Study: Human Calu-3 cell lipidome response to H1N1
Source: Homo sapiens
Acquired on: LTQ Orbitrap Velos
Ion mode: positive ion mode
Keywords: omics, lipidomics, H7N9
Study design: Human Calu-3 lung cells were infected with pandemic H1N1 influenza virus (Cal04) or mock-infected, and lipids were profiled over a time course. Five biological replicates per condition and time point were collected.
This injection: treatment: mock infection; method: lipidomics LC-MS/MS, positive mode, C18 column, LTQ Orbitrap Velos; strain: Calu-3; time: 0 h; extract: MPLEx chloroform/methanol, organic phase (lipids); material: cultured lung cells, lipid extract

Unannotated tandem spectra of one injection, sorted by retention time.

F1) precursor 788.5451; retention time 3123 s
184.0560 47
185.0835 11
478.5479 7
504.8196 9
507.3555 8
524.4045 8
603.6455 46
605.5577 8
647.6881 100
665.6000 12
690.7150 47
729.6108 49
745.6847 87
747.0238 5

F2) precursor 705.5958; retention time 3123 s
184.1054 100
185.0096 13
225.2181 7
267.2854 5
508.4845 11
574.0952 3
579.5769 24
649.6160 13
685.0988 8
687.9433 24
688.8732 6

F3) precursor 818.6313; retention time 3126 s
184.0760 100
414.3578 7
617.8734 7
627.1295 6
633.7438 12
635.4609 12
672.4486 8
720.5807 36
721.4877 7
759.0458 10
759.6685 59
760.7292 7
800.8564 23
801.7211 11

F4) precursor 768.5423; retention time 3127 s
184.1377 38
354.0547 2
364.2648 9
425.6663 4
432.4478 4
451.4871 4
503.1676 4
504.3245 9
605.7136 9
627.5688 36
670.5688 12
709.5298 100

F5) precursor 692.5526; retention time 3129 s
184.1806 83
323.3763 29
324.2296 42
351.2082 100
353.3813 35
368.9758 16
451.3239 21
633.3414 16
649.6576 69
667.5802 44
674.8401 54
678.7155 24
680.3790 15
683.2609 36

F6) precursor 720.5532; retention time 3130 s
183.9991 100
185.0279 11
457.2904 3
497.3904 2
533.5626 3
575.6195 3
597.5090 41
623.4865 2
683.7283 2

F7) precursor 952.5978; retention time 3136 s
605.6985 31
610.3059 29
653.5640 27
667.9325 42
671.1807 30
692.6316 93
758.6721 33
825.4930 41
851.0391 41
880.4657 29
892.6689 100
909.5662 63
930.8430 30
934.6609 80

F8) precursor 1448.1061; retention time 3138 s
690.6100 79
691.6028 32
704.6089 12
705.6967 4
732.6731 2
758.6265 100
759.6299 42
772.6246 15
773.6284 5
873.6072 4
941.6757 8
942.7639 3
1389.0983 4
1390.1769 4

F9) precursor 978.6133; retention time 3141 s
311.3034 23
356.1727 34
395.1290 15
541.3491 20
581.4371 10
679.6151 9
736.6989 13
784.6713 13
830.5858 10
918.5543 19
934.5854 11
943.9604 21
960.7649 100
961.8513 13

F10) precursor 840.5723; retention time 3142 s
210.1529 18
422.4501 44
513.3281 19
618.1044 17
651.6899 35
655.8090 100
721.6730 19
770.4020 19
781.6882 46
783.3759 31
808.3221 27
810.3158 16
822.5912 15
824.2487 34

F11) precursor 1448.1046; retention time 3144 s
690.5809 83
704.6553 12
716.6173 4
732.6106 2
758.5895 100
772.6985 16
873.6298 5
941.6830 10
1389.0925 8

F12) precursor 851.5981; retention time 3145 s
349.0778 38
367.2919 40
389.3415 29
445.1376 28
566.9332 27
666.5919 95
708.5907 36
710.9515 53
727.4215 39
753.6562 100
764.5288 60
767.5216 32
791.5510 27
833.8236 80

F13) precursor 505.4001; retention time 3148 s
224.1426 18
248.0531 22
283.0565 40
355.1274 100
487.4619 70
488.3824 83
490.1368 27

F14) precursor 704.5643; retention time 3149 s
184.0800 100
185.1491 6
187.1059 9
217.9587 7
423.2053 8
453.5208 3
553.4932 7
560.5711 5
563.5140 6
579.5323 7
594.5400 3
686.6133 6

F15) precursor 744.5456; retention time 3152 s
184.0584 100
209.1512 4
502.0620 6
503.8586 4
575.5378 9
603.4638 11
607.5151 6
621.1909 7
647.5365 10
660.6306 3
669.9623 5
684.4917 42
725.7487 13
744.5377 49

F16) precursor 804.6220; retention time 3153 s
183.9879 48
353.9801 24
466.0674 10
479.3317 11
502.4827 12
518.2539 10
524.1898 21
663.5266 36
681.4718 16
728.9857 10
745.4760 62
761.4049 100
763.8546 10
786.5439 18

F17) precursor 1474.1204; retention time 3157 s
690.5712 76
691.2411 2
704.5857 10
716.5957 23
730.6542 4
732.6367 2
742.6580 3
758.5900 26
784.6150 100
798.6244 16
873.5404 4
941.6821 4
967.7302 8
1415.1484 7

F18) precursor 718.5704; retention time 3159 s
184.1345 100
185.7972 12
214.7487 9
378.2363 7
379.2911 13
395.2465 14
413.3382 8
480.1396 9
508.4261 9
656.6790 8
675.5342 12
695.2048 7
696.1860 8
700.5238 15

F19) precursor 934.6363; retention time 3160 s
354.3410 22
490.8256 18
597.7101 21
692.7600 41
751.6547 23
871.4832 30
874.6476 17
875.8757 36
876.8624 22
878.6481 17
879.5676 100
902.6155 19
916.7499 43
917.7826 25

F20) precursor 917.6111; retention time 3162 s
489.4589 34
506.3710 31
599.4558 30
658.0099 28
713.6168 23
773.5333 25
784.7941 24
830.7098 29
857.7971 94
858.7852 86
875.4691 21
899.5160 100
908.1516 39
911.1406 22

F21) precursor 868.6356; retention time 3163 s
184.0377 30
305.0526 7
305.9664 17
584.1124 9
586.7795 13
612.3658 8
722.4711 7
728.7573 9
808.6259 13
809.5564 15
810.6670 6
831.7950 6
850.3669 17
868.6338 100

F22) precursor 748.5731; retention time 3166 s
184.0193 51
185.0196 11
186.0332 4
266.2589 3
364.2712 100
385.2671 39
390.2413 4
563.5774 12
607.5678 3
730.5925 15

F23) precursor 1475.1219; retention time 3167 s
690.5629 22
691.5842 24
692.5762 88
706.6916 11
716.5835 21
717.5963 19
758.6260 17
759.6523 19
784.6249 100
785.6257 33
786.6058 7
798.6143 19
967.6981 13
1417.1254 7

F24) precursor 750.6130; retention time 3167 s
91.0543 4
93.0697 3
95.0856 3
105.0701 3
119.0854 3
124.9997 6
131.0855 3
184.0730 100
185.0766 28
186.0775 24
187.0808 5
266.2838 4
267.2872 4
386.2776 3

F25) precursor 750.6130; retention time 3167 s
184.0505 33
185.0116 23
186.0477 20
350.1361 7
374.3667 7
383.1533 10
430.3256 7
513.2543 7
554.4129 8
575.8156 5
603.6678 7
652.5160 27
687.8364 6
750.6060 100

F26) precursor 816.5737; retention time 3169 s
184.0055 100
307.9740 2
465.4570 3
506.3991 2
550.3616 14
718.4604 3
729.7247 2
757.7733 3

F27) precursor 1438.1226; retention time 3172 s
690.6157 7
691.6354 14
692.6230 100
693.6327 3
705.6222 2
706.6218 11
746.0142 4
746.6268 79
747.6289 14
748.5651 2
760.6918 15
875.6809 3
929.6637 12
1379.1780 6

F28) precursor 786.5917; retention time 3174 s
184.0119 100
185.0012 22
185.9897 14
504.5490 3
743.5846 9

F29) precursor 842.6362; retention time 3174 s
184.0142 66
462.4329 12
482.4028 19
583.7318 7
655.5952 18
656.6597 17
657.7229 100
659.5276 15
701.6415 13
744.5896 9
782.6534 16
783.5664 46
824.9142 41
842.6406 21

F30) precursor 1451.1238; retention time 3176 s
691.7249 4
692.6273 100
693.6191 34
706.6068 12
707.5729 4
758.5928 71
759.5864 30
760.5844 4
772.6387 15
773.6229 6
941.6597 12
942.6431 4
1391.1006 5
1392.1466 3

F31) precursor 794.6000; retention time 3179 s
183.9916 100
185.0077 24
186.0960 10
611.6250 15
614.5500 2
653.6562 11
696.5280 3
735.5413 83
794.5914 8

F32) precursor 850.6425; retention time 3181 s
184.1819 28
431.1172 14
566.5680 26
567.2868 15
596.3021 11
611.6832 11
651.9231 18
665.6010 33
667.5697 32
752.6235 71
762.7228 12
763.5020 22
791.7473 87
850.6503 100

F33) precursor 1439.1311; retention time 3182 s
692.5872 92
693.6097 100
694.6643 35
706.6302 11
707.6280 11
708.6577 5
746.6147 72
747.5841 84
748.6261 28
760.5828 10
761.5852 14
929.6935 9
930.7726 17
1380.0668 7

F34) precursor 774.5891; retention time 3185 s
183.9891 100
184.9860 23
186.1039 6
385.3345 8
390.2592 31
589.6200 4
731.6433 2
756.6416 7
774.5913 6

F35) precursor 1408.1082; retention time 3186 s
690.6326 4
691.7793 5
692.6265 100
693.4680 2
706.6515 10
716.5914 76
717.6078 4
718.6456 4
730.6544 14
875.5951 5
899.7145 9
1349.0796 5

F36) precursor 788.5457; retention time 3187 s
184.0863 8
342.4058 3
503.2078 9
504.2273 19
537.7509 3
632.0082 5
647.6896 4
690.6187 15
691.5847 6
729.5568 79
744.4984 2
745.6860 12
770.6815 8
788.5399 100

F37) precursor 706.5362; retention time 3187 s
184.1443 100
185.1000 18
247.1783 6
353.1698 3
375.9466 3
449.4063 16
532.4115 10
552.8931 5
560.6003 33
582.8280 24
608.7569 9
660.6779 7
688.6487 12

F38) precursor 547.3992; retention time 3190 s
295.1381 72
305.0052 20
323.3364 38
416.5134 23
435.3235 42
489.1009 22
519.2896 37
529.5156 100

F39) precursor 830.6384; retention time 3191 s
184.0550 19
520.4578 4
521.5697 3
531.3264 4
534.2405 10
535.2415 5
590.1820 2
624.8062 2
647.4972 34
707.6212 5
743.4202 3
771.4829 100
811.4822 2
812.6257 6

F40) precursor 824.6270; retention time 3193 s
184.0981 100
185.0085 24
264.2474 42
388.1578 5
486.4358 13
487.2353 10
568.3652 31
625.7094 46
726.7699 65
737.6028 53
765.5824 56

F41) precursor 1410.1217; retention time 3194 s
692.6176 100
693.6298 35
694.6301 13
706.5717 17
707.6603 5
716.6172 18
717.6068 25
718.6455 94
730.6495 5
731.6591 5
732.6314 13
875.6455 7
901.7213 8
1351.2140 8

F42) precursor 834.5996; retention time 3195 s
184.0056 100
463.3285 3
522.5223 3
570.5863 4
582.4241 4
651.4604 30
672.5187 3
676.5773 5
689.7153 6
747.4786 17
775.4778 10
793.0664 4
811.2909 4
817.6381 3

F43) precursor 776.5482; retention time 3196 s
91.0542 3
93.0700 3
95.0856 3
105.0703 3
184.0729 100
185.0767 19
186.0774 12
187.0806 2
293.3041 3
385.2726 8
386.2767 23
387.2805 11
390.2799 2
391.2813 5

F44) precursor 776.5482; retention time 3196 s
184.0220 41
186.0183 14
385.3929 23
387.2313 24
390.3817 60
391.3737 65
392.4015 54
465.7611 8
520.4457 15
591.6228 31
607.5452 7
678.9244 12
741.2263 16
758.6536 100

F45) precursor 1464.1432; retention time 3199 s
692.6460 100
706.6511 12
716.7222 12
717.6517 13
718.6671 43
732.6594 7
746.6505 35
747.6729 18
760.6736 8
772.6409 78
773.7142 5
786.6762 15
955.7472 10
1405.2357 8

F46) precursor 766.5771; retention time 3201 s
184.0177 100
185.0223 16
480.4133 2
526.3383 5
527.3243 8
626.5765 19
669.5270 21

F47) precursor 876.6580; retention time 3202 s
182.8288 3
592.2416 9
605.5828 100
691.6174 9
692.2921 3
693.6316 4
736.6383 3
753.7869 6
778.6997 7
789.6168 4
794.6887 12
817.6969 21
849.1899 5
858.8998 10

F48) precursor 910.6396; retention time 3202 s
184.0411 40
403.6853 20
464.2980 19
506.3775 22
628.4269 25
650.6675 36
725.6737 31
850.6147 100
851.8193 30
854.7017 17
867.6967 18
878.1127 24
878.8508 20
892.8363 44

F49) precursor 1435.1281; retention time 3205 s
692.6847 4
693.6108 4
716.5955 10
717.5987 13
718.6205 100
719.6144 21
720.6053 5
730.6067 3
731.6073 3
732.6036 13
742.6672 2
743.6501 4
901.6870 8
1377.1208 4

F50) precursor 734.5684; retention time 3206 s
184.0016 100
185.0806 13
186.0628 5
482.4534 3
496.4309 5
611.7123 5
691.6680 4
715.8624 3
716.5240 3

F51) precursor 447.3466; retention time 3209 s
99.1093 9
141.1258 73
149.0931 3
289.1729 100
307.2630 20
405.4375 2

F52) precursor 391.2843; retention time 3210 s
113.1197 49
138.1761 13
149.0258 55
219.1404 8
223.0771 9
261.1139 30
271.0319 7
279.1784 100
285.0822 22
292.2846 10
293.3445 74
328.9830 10
373.7318 44
374.4375 22

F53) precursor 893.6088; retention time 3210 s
305.0217 6
462.3369 5
490.7107 9
504.4771 15
781.2563 10
833.6730 27
834.6349 24
835.9229 6
836.9835 7
837.6193 100
863.1528 6
874.9579 6
876.3688 12
877.2083 9

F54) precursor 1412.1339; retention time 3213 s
692.6018 73
693.6085 81
694.6354 22
706.6301 11
707.6568 15
718.6132 76
719.6129 100
720.6149 25
732.6881 10
733.6622 15
875.5671 5
876.6332 8
902.6923 9
1352.0778 6

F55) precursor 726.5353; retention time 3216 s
361.3100 16
362.2659 32
363.2445 30
364.2700 83
365.2484 100
366.2568 65
666.5984 4
667.5591 16
707.7343 7
708.5492 45
726.5402 4

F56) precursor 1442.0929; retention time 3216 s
694.7942 22
695.7811 19
718.6837 64
719.6020 43
720.6609 100
721.6904 59
722.5707 41
734.5830 14
748.5189 43
749.8725 19
768.6190 26
1083.7534 24
1096.2968 16
1424.3828 18

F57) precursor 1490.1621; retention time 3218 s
717.6846 7
718.6478 100
719.6169 19
720.6297 14
721.6293 7
732.6965 13
768.7283 8
769.6500 20
770.6370 17
771.6921 12
772.6599 82
773.6686 8
786.6824 14
955.7266 12

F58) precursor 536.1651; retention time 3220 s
147.0655 5
149.0447 60
167.0552 12
221.0842 14
223.0634 10
225.0425 4
239.0948 5
281.0508 84
299.0613 100
326.9656 7
341.0175 13
344.9763 24
359.0280 16
415.0365 49

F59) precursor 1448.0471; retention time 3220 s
361.2009 7
364.2020 20
583.5644 11
692.4219 3
706.5514 8
716.7562 3
718.5828 9
724.5099 100
725.5520 3
730.7280 7
732.5581 5
744.7357 5
946.7675 16

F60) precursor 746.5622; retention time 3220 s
184.0041 45
185.1262 5
384.3407 2
386.2909 8
387.4048 4
464.2307 2
481.2882 6
605.6110 6
606.6160 20
623.5272 3
624.6208 8
703.6023 28
704.5988 100

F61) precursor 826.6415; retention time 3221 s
184.0150 28
447.6870 7
490.2996 7
492.6705 8
520.3159 6
558.3406 22
627.5564 8
628.5756 16
641.5524 11
643.4211 44
728.7286 8
766.5786 18
767.6290 100
783.6864 11

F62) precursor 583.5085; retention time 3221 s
203.0924 27
207.1900 22
215.1707 13
269.2868 26
279.2195 100
280.1353 16
285.2712 38
381.4288 16
421.4652 22
451.4855 24
491.5270 44
492.7920 22
510.5792 43
566.7610 20

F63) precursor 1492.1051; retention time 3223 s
718.6205 75
719.6115 100
720.6252 20
732.7127 13
733.7252 12
734.6945 13
768.6415 12
772.6245 71
773.6726 82
774.7321 25
786.6389 14
787.6641 12
956.8162 11
1432.1558 11

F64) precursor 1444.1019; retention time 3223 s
361.3787 6
629.4283 11
718.7742 85
719.6996 100
720.5669 86
721.3338 27
722.3661 5
724.2130 6
748.7457 18
934.7574 6
1119.9457 5
1249.8331 9
1289.1458 16
1384.1473 5

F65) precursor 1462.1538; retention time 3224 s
692.6349 26
693.6584 23
718.6250 100
719.6471 43
720.6442 8
732.6035 15
742.6169 23
743.6508 33
744.6664 70
757.6222 8
758.7745 11
768.6476 27
769.6465 35
770.7063 7

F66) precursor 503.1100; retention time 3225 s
147.0656 8
149.0448 100
167.0554 19
221.0843 22
239.0949 9
281.0510 63
299.0616 71
326.9658 13
341.0179 15
344.9765 45
359.0283 20
415.0369 43

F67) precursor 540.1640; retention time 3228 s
149.0447 94
151.0415 64
281.0509 27
283.0474 93
284.0479 31
285.0449 35
299.0611 28
300.0616 33
301.0586 100
302.0590 35
303.0551 38
346.9727 31
348.9720 26
419.0317 30

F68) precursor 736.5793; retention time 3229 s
183.9502 100
184.9435 39
186.0327 11
496.3012 3
612.5210 3

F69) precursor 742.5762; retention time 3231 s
183.9667 100
480.4167 3
502.3700 10
601.5253 20
682.6224 2
683.5128 13

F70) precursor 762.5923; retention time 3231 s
184.0379 100
185.0373 31
185.9993 11
719.4908 4
762.6025 2

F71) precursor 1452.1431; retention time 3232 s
692.6152 15
693.6143 6
718.6052 100
719.6039 51
732.6390 10
733.6826 7
734.6251 61
735.6213 30
748.6091 12
749.5872 7
760.6410 11
761.6199 5
917.6627 9
918.7295 7

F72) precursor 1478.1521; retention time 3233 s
717.7444 4
718.6128 100
719.6509 4
732.7659 12
734.6406 9
735.6406 3
743.7838 4
744.6522 12
760.6038 75
761.6401 3
774.7333 11
901.7343 3
943.6671 11
1419.2396 5

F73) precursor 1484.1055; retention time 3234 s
716.7300 96
718.7246 71
719.5591 16
720.7510 17
722.7805 13
730.7684 17
732.7510 13
734.7804 20
742.6671 36
760.6866 67
766.6493 60
768.6495 100
780.5469 17
794.7650 27

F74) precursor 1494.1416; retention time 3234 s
734.6018 97
735.6611 3
748.7113 13
760.6396 100
761.6170 4
774.7336 14
917.6925 7
943.6136 5
1435.1632 5

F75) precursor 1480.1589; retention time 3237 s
718.6431 98
719.6390 100
720.6221 25
732.7572 10
733.6936 12
734.6433 10
744.6602 8
745.6719 12
760.6355 63
761.6510 73
762.6440 19
774.6137 12
775.6588 16
944.7797 11

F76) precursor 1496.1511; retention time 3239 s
734.6620 80
735.6628 91
736.6614 20
748.6784 12
749.7626 13
760.6631 76
761.6394 100
762.6429 23
774.7131 12
775.6620 17
918.6843 7
943.7538 6
944.7228 8
1436.1653 8

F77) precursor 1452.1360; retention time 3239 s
692.6276 61
706.6971 8
718.6097 100
732.6812 11
734.6118 58
735.5076 3
748.6558 11
760.6545 52
761.7311 4
774.7155 8
875.7496 3
917.8497 9
943.7820 7
1393.0798 9

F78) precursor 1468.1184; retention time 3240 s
706.7172 26
707.6371 26
708.6588 5
721.7153 3
734.6278 100
748.6168 15
760.6836 12
761.6218 19
762.6832 6
775.7444 6
917.8108 4
944.8087 3
1408.2737 3
1409.1416 4

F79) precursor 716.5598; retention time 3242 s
184.0192 100
263.2430 21
377.3058 38
378.0279 11
476.3897 13
477.4525 25
478.5124 20

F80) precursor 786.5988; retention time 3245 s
184.0928 100
367.0975 12
423.0803 9
429.7085 2
503.1131 4
572.7117 9
603.5529 14
663.5481 19
688.4601 11
727.6259 57
744.5162 25

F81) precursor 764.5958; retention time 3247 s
124.9997 2
184.0730 100
185.0766 42
186.0774 44
187.0810 11

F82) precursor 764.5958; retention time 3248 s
184.0106 100
184.9687 59
186.0568 73
187.0806 15
377.4484 3
379.2936 5
387.4359 3
481.5263 4
507.5378 3
666.5471 14
667.6331 14
672.0031 7
705.5667 68
736.9695 3

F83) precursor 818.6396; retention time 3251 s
184.0762 100
185.0170 3
552.5973 6
554.5820 9
634.2637 9
635.5273 14
759.5665 41

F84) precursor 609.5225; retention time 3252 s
187.1416 13
203.0712 14
225.2022 12
243.1079 18
269.2605 23
279.3309 100
311.2883 14
325.3810 12
367.2505 33
489.4824 13
533.5341 12
535.5966 11
591.5714 39
592.4011 16

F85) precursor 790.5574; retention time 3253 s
136.8858 4
146.9816 22
184.0728 100
185.0764 12
186.0765 9
218.2122 4
314.8883 4
420.9976 4
472.3827 4
585.5205 11
607.5027 38
692.8784 4
695.5859 4
731.4946 47

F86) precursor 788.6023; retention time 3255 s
184.0191 100
185.0124 23
186.0651 5
343.1385 6
369.2368 4
503.2677 3
505.4123 4
550.5328 3
665.6066 3
690.5343 3
729.4802 4
745.5205 13
770.1473 2
770.7563 5

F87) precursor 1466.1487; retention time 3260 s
478.2348 2
706.5845 100
720.4056 6
731.0126 4
734.6637 5
735.4655 4
760.6768 64
839.1909 7
885.7109 12
886.7577 5
888.9290 9
1203.5502 13
1407.1854 28
1409.0984 2

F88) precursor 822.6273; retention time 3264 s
184.0914 8
185.0380 3
186.1724 2
639.5491 100
640.4956 6
763.5149 32
764.5173 6

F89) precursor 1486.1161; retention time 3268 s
692.5978 11
718.6234 73
719.6725 8
732.8949 8
742.4663 11
744.6809 23
758.7429 6
760.9346 9
761.7040 7
768.6898 100
770.6041 11
782.7200 38
794.7898 18
1426.3182 5

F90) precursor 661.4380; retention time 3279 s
137.1016 6
207.1039 8
220.1413 7
258.2597 10
267.1662 11
302.3129 19
378.3457 12
382.4476 20
438.1302 5
549.3817 28
605.4973 100
640.3699 14
652.9374 7
654.4473 18

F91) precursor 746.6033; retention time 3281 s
167.0717 10
184.0529 100
185.0414 12
186.0704 7
481.2866 8
702.4451 12
